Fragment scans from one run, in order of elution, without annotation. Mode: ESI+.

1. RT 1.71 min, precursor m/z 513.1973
#peak_mz,INTENSITY
140.068,0.55
141.054,0.01
141.073,0.04
169.049,0.01
183.067,0.01
205.050,0.05
250.085,0.05
251.088,0.05
285.065,0.01
285.093,0.07
286.100,0.01
307.132,0.01
345.321,0.01
350.141,0.01
353.125,0.01
428.737,0.01
455.160,0.01
513.197,1.00

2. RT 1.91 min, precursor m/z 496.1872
#peak_mz,INTENSITY
85.029,0.02
111.046,0.03
120.082,0.02
140.068,1.00
141.072,0.05
147.046,0.02
153.057,0.03
157.050,0.06
166.052,0.02
171.065,0.22
177.057,0.03
226.074,0.02
237.031,0.01
248.053,0.14
307.106,0.07
447.352,0.01

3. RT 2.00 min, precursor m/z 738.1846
#peak_mz,INTENSITY
127.088,0.01
161.046,0.02
166.052,0.06
185.042,1.00
186.046,0.08
194.045,0.07
203.053,0.18
212.057,0.01
216.030,0.05
231.027,0.03
231.048,0.62
232.054,0.05
365.090,0.03
379.094,0.05
380.100,0.02
396.044,0.04
396.090,0.90
397.094,0.18

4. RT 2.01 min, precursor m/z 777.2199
#peak_mz,INTENSITY
95.049,0.03
110.060,0.04
123.044,0.05
137.047,0.05
138.055,0.04
153.054,0.05
166.050,0.89
167.053,0.08
181.037,0.13
194.045,1.00
195.048,0.10
196.061,0.59
197.064,0.07
212.055,0.38
213.059,0.04
224.055,0.97
225.059,0.12
242.066,0.22

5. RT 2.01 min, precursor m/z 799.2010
#peak_mz,INTENSITY
169.047,0.03
185.042,0.81
186.046,0.06
191.055,0.15
203.053,0.17
209.985,0.02
218.043,0.03
231.048,0.50
232.051,0.04
246.038,0.03
266.982,0.02
396.090,0.14
397.094,0.03
409.099,0.03
426.101,1.00
427.104,0.19
428.108,0.02
495.082,0.03

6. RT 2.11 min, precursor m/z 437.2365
#peak_mz,INTENSITY
85.029,0.01
86.097,0.01
97.029,0.01
109.029,0.01
127.040,0.01
133.066,0.01
135.045,0.01
136.077,0.01
147.082,0.02
166.053,0.02
167.072,0.01
219.021,0.02
237.031,0.01
240.022,0.01
277.109,0.02
329.060,0.01
393.092,0.01
437.235,1.00

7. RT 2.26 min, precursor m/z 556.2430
#peak_mz,INTENSITY
119.049,0.27
131.049,0.38
133.065,0.15
137.060,0.95
147.044,0.21
149.060,0.23
151.075,0.30
161.060,0.43
163.076,0.97
167.070,0.55
175.075,0.37
179.070,0.28
181.086,0.50
187.076,0.22
193.086,0.17
211.097,1.00
309.111,0.31
311.128,0.21

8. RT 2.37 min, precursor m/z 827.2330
#peak_mz,INTENSITY
95.010,0.13
96.018,0.14
97.026,0.13
113.021,0.15
127.037,0.12
128.044,0.13
141.052,0.14
157.047,0.16
169.047,0.27
185.042,0.35
186.050,0.14
230.042,0.13
231.048,0.33
246.037,0.28
379.088,0.39
409.098,1.00
410.103,0.30
440.116,0.26

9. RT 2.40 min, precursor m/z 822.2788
#peak_mz,INTENSITY
137.049,0.03
153.055,0.07
166.050,0.39
167.055,0.04
181.037,0.10
194.045,0.11
195.054,0.03
196.060,1.00
197.064,0.11
224.055,0.37
225.062,0.08
226.071,0.08
238.075,0.03
256.081,0.26
257.085,0.04
379.087,0.04
435.127,0.04
447.356,0.03

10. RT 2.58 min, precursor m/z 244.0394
#peak_mz,INTENSITY
81.071,0.01
84.960,0.01
86.097,0.10
93.071,0.02
95.087,0.03
121.102,0.03
123.082,0.01
149.098,0.01
152.004,0.03
166.053,0.03
167.109,0.03
169.088,0.01
179.997,0.24
198.007,1.00
198.995,0.01
199.013,0.08
216.018,0.18
221.027,0.04

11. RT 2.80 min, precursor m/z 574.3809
#peak_mz,INTENSITY
85.029,0.03
86.097,0.02
99.081,0.02
101.097,0.03
115.076,0.06
117.091,1.00
118.095,0.03
127.040,0.06
140.068,0.28
175.133,0.55
176.138,0.03
193.146,0.03
233.175,0.15
251.189,0.07
309.232,0.07
367.269,0.63
368.273,0.13
447.354,0.10

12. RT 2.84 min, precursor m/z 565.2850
#peak_mz,INTENSITY
137.059,0.01
161.059,0.01
331.209,0.45
332.213,0.08
403.061,0.02
403.230,1.00
404.234,0.25
405.236,0.04
493.260,0.02
565.284,0.25

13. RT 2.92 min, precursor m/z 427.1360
#peak_mz,INTENSITY
81.034,0.04
85.029,0.04
86.097,0.12
95.087,0.03
97.029,0.05
109.029,0.04
127.040,0.06
145.051,0.05
202.060,0.28
232.932,0.13
249.055,0.07
249.150,0.03
250.941,0.05
264.132,0.06
265.141,1.00
266.148,0.19
267.157,0.09
321.062,0.04

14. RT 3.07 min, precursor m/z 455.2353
#peak_mz,INTENSITY
120.081,0.23
130.088,0.05
145.029,0.17
177.055,1.00
178.058,0.12
191.146,0.05
237.124,0.11
248.096,0.08
261.127,0.10
293.140,0.12
293.177,0.08
295.156,0.08
295.191,0.05
325.127,0.06
394.172,0.04
413.273,0.02
437.183,0.07
455.236,0.14

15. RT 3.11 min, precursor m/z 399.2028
#peak_mz,INTENSITY
89.061,0.09
101.060,0.05
111.045,0.03
120.082,0.07
129.056,0.08
133.087,0.06
147.067,0.04
185.044,0.07
191.145,0.04
204.043,0.07
227.056,0.07
237.111,0.23
237.146,1.00
238.149,0.15
239.166,0.11
271.047,0.16
383.157,0.14
399.200,0.54

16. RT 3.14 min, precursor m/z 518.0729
#peak_mz,INTENSITY
143.973,0.01
172.004,0.03
173.984,0.05
185.000,0.10
190.015,0.01
198.979,0.04
199.015,0.01
199.987,0.02
212.983,0.01
249.031,0.01
277.025,0.03
295.036,0.06
304.035,0.03
320.032,0.02
366.037,1.00
367.040,0.19
368.043,0.02
518.072,0.07

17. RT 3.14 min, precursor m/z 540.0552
#peak_mz,INTENSITY
85.029,0.07
89.060,0.04
95.086,0.04
99.045,0.04
109.030,0.06
120.082,0.05
127.040,0.13
135.044,0.35
136.048,0.05
140.070,0.14
145.051,0.04
153.056,0.06
166.052,0.21
194.047,0.05
279.088,0.04
377.198,0.04
388.020,1.00
389.021,0.24

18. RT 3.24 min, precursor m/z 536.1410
#peak_mz,INTENSITY
81.034,0.03
85.029,0.03
89.061,0.04
95.050,0.04
109.029,0.04
123.045,0.05
127.040,0.10
133.087,0.03
140.069,0.04
149.024,0.17
151.040,0.17
166.050,1.00
167.056,0.11
169.050,0.03
192.041,0.03
194.048,0.13
208.063,0.03
287.059,0.03

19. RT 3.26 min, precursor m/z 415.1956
#peak_mz,INTENSITY
81.071,0.01
97.029,0.01
105.071,0.04
107.086,0.01
127.040,0.03
133.101,1.00
134.106,0.08
140.069,0.02
213.039,0.01
219.141,0.01
345.192,0.01
415.194,0.75

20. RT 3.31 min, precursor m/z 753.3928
#peak_mz,INTENSITY
177.057,0.11
202.041,0.02
233.894,0.02
337.305,0.03
401.228,0.02
447.303,0.10
610.369,0.03
691.402,0.14
692.405,0.05
693.374,0.08
713.288,0.03
753.388,1.00

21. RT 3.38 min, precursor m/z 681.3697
#peak_mz,INTENSITY
95.087,0.02
97.029,0.02
127.040,0.02
140.069,0.02
145.051,0.02
215.050,0.02
271.062,0.07
326.830,0.02
447.293,0.63
448.298,0.18
505.283,0.02
519.314,0.81
520.316,0.25
526.298,0.02
602.984,0.02
609.346,0.41
610.351,0.13
681.369,1.00

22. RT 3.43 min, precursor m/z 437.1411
#peak_mz,INTENSITY
85.029,0.03
89.060,0.04
104.992,1.00
105.997,0.03
121.102,0.02
130.086,0.24
147.004,0.03
149.026,0.09
189.086,0.44
190.092,0.03
202.109,0.02
203.105,0.11
207.027,0.04
231.076,0.03
231.101,0.17
275.128,0.02
277.114,0.03
277.141,0.23

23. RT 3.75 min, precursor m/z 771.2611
#peak_mz,INTENSITY
81.071,0.03
83.086,0.03
95.086,0.05
136.181,0.03
145.095,0.03
147.046,0.10
151.907,0.03
175.039,0.06
182.075,0.03
184.076,0.05
204.042,0.06
205.047,1.00
206.052,0.04
429.159,0.14
648.923,0.03
771.260,0.65

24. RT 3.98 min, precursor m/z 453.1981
#peak_mz,INTENSITY
84.979,0.08
95.086,0.09
105.071,0.11
131.049,1.00
133.066,0.23
159.825,0.08
161.060,0.98
163.065,0.12
163.078,0.46
178.063,0.82
179.070,0.09
185.059,0.08
193.086,0.63
289.109,0.37
350.905,0.08
389.269,0.09
399.820,0.07
413.275,0.50

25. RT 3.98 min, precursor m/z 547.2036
#peak_mz,INTENSITY
91.054,0.03
119.049,0.11
147.044,1.00
148.048,0.10
229.086,0.02
248.087,0.01
263.107,0.02
291.101,0.03
308.103,0.01
319.097,0.02
323.127,0.03
336.099,0.02
337.106,0.01
351.123,0.08
352.128,0.03
368.125,0.02
383.150,0.10
384.153,0.03

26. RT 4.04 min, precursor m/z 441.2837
#peak_mz,INTENSITY
81.071,0.04
95.086,0.04
122.991,0.03
123.118,0.07
133.066,0.06
147.045,0.08
149.099,0.05
202.111,0.04
250.941,0.08
271.047,0.17
441.280,1.00

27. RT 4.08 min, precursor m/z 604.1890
#peak_mz,INTENSITY
95.086,0.05
133.088,0.05
217.049,0.06
230.059,0.19
232.071,1.00
233.077,0.25
242.125,0.11
243.127,0.05
277.220,0.05
393.095,0.61
394.098,0.22
455.267,0.07
456.262,0.55
457.257,0.28
458.264,0.05
541.124,0.26
559.135,0.65
560.144,0.12

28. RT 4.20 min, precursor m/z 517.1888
#peak_mz,INTENSITY
89.060,0.05
119.050,0.08
133.066,0.06
147.044,1.00
148.050,0.06
167.073,0.31
177.057,0.06
184.076,0.19
191.073,0.25
233.100,0.06
261.093,0.11
289.090,0.29
290.095,0.07
293.120,0.17
321.111,0.38
322.122,0.09
353.145,0.23
487.111,0.06

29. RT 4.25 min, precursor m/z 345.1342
#peak_mz,INTENSITY
80.948,0.03
131.049,0.20
191.070,0.19
225.094,0.07
241.236,0.13
253.086,0.11
267.105,0.09
270.091,0.05
281.082,0.04
284.107,0.06
285.112,0.15
295.095,0.17
299.093,0.05
313.073,0.04
313.106,1.00
314.111,0.39
315.120,0.03
345.135,0.23

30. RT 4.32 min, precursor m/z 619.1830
#peak_mz,INTENSITY
80.055,0.01
89.060,0.06
133.086,0.07
147.046,0.04
177.114,0.01
386.950,0.06
404.962,0.07
445.002,0.01
493.194,0.05
494.201,0.02
511.213,0.03
537.126,0.07
555.140,0.39
556.142,0.13
557.141,0.06
573.150,1.00
574.153,0.31
575.150,0.15

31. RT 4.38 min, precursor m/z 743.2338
#peak_mz,INTENSITY
91.054,0.05
107.049,0.09
119.049,0.14
147.044,1.00
148.047,0.09
167.070,0.36
168.074,0.04
181.050,0.30
182.053,0.03
201.055,0.11
205.086,0.04
229.050,0.03
233.081,0.15
261.075,0.09
387.144,0.23
388.148,0.06
415.139,0.24
416.142,0.07

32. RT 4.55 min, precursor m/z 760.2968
#peak_mz,INTENSITY
86.097,0.13
103.040,0.11
119.050,0.09
125.001,0.03
147.044,0.85
148.049,0.03
164.010,0.02
167.072,0.07
184.073,1.00
185.077,0.16
186.081,0.03
229.089,0.02
231.105,0.03
351.126,0.03
368.130,0.02
383.149,0.48
384.160,0.13
575.518,0.03

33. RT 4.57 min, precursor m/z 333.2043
#peak_mz,INTENSITY
81.070,0.07
91.055,0.03
93.071,0.03
95.086,0.04
98.985,0.03
107.086,0.02
109.102,0.02
137.061,0.04
137.096,0.02
167.072,0.03
202.108,0.03
252.237,0.02
264.136,0.05
271.140,0.02
311.082,0.02
333.209,1.00

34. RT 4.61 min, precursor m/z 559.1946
#peak_mz,INTENSITY
89.061,0.11
103.040,0.03
105.071,0.12
107.051,0.11
108.887,0.03
133.067,0.22
133.087,0.04
149.061,0.05
161.062,1.00
162.066,0.14
191.074,0.21
193.089,0.63
199.128,0.03
215.071,0.12
395.145,0.16
396.156,0.03
447.356,0.04
467.322,0.03

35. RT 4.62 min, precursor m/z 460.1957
#peak_mz,INTENSITY
109.102,0.01
119.086,0.02
133.066,0.02
147.046,0.03
309.889,0.01
324.895,0.02
373.136,0.11
374.145,0.03
391.147,1.00
392.150,0.22
393.145,0.09
396.161,0.07
397.160,0.02
409.156,0.15
410.168,0.05
414.162,0.31
415.174,0.06
432.182,0.02

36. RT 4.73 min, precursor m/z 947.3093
#peak_mz,INTENSITY
105.070,0.24
115.056,0.06
119.050,0.07
133.065,0.35
147.044,0.46
161.060,1.00
162.063,0.11
175.037,0.10
177.057,0.07
189.055,0.07
191.071,0.09
193.086,0.20
205.048,0.14
207.065,0.26
591.182,0.09
783.261,0.46
784.263,0.21
947.313,0.08

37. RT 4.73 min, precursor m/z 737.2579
#peak_mz,INTENSITY
91.054,0.07
119.049,0.11
120.967,0.03
140.068,0.11
147.044,1.00
148.049,0.09
179.071,0.07
191.073,0.04
205.089,0.04
207.066,0.13
320.107,0.04
321.118,0.05
349.107,0.10
350.117,0.04
351.122,0.07
381.140,0.05
573.212,0.23
574.216,0.10

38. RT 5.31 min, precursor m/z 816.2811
#peak_mz,INTENSITY
81.070,0.03
86.097,0.03
87.044,0.04
91.054,0.53
92.058,0.04
103.039,0.04
184.073,0.25
185.077,0.04
215.034,0.11
291.065,0.29
292.068,0.05
308.067,0.04
309.075,1.00
310.078,0.21
321.075,0.09
399.123,0.13
400.125,0.03
447.355,0.03

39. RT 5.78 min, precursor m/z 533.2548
#peak_mz,INTENSITY
143.016,0.07
149.060,0.03
167.070,0.03
177.055,0.04
195.065,0.04
213.076,0.25
214.079,0.05
269.138,0.05
471.262,0.03
487.258,0.03
500.220,0.10
501.225,0.04
505.261,0.04
515.170,0.02
515.244,0.70
516.247,0.32
517.252,0.05
533.255,1.00

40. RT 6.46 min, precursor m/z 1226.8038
#peak_mz,INTENSITY
83.050,0.01
161.098,0.01
163.041,0.01
163.112,0.02
188.084,0.02
203.107,0.13
204.111,0.02
217.162,0.02
219.102,0.03
219.175,0.08
259.169,1.00
260.172,0.14
275.168,0.01
447.356,0.02

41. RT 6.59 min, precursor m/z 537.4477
#peak_mz,INTENSITY
81.071,0.08
83.086,0.03
93.071,0.06
94.066,0.12
95.087,0.10
105.071,0.03
109.103,0.06
119.087,0.06
121.102,0.04
133.102,0.03
262.257,0.19
264.271,0.03
281.295,0.27
282.283,1.00
283.282,0.22
299.306,0.21
300.312,0.06
537.451,0.99

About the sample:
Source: Zea mays with Bacillus subtilis
Acquired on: Q-Exactive
Preparation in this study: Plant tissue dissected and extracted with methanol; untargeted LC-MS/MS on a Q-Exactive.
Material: corn plant tissue
Extract: methanol
Treatment: Bacillus subtilis inoculation
Title: Corn-Bacillus Interaction V
MassIVE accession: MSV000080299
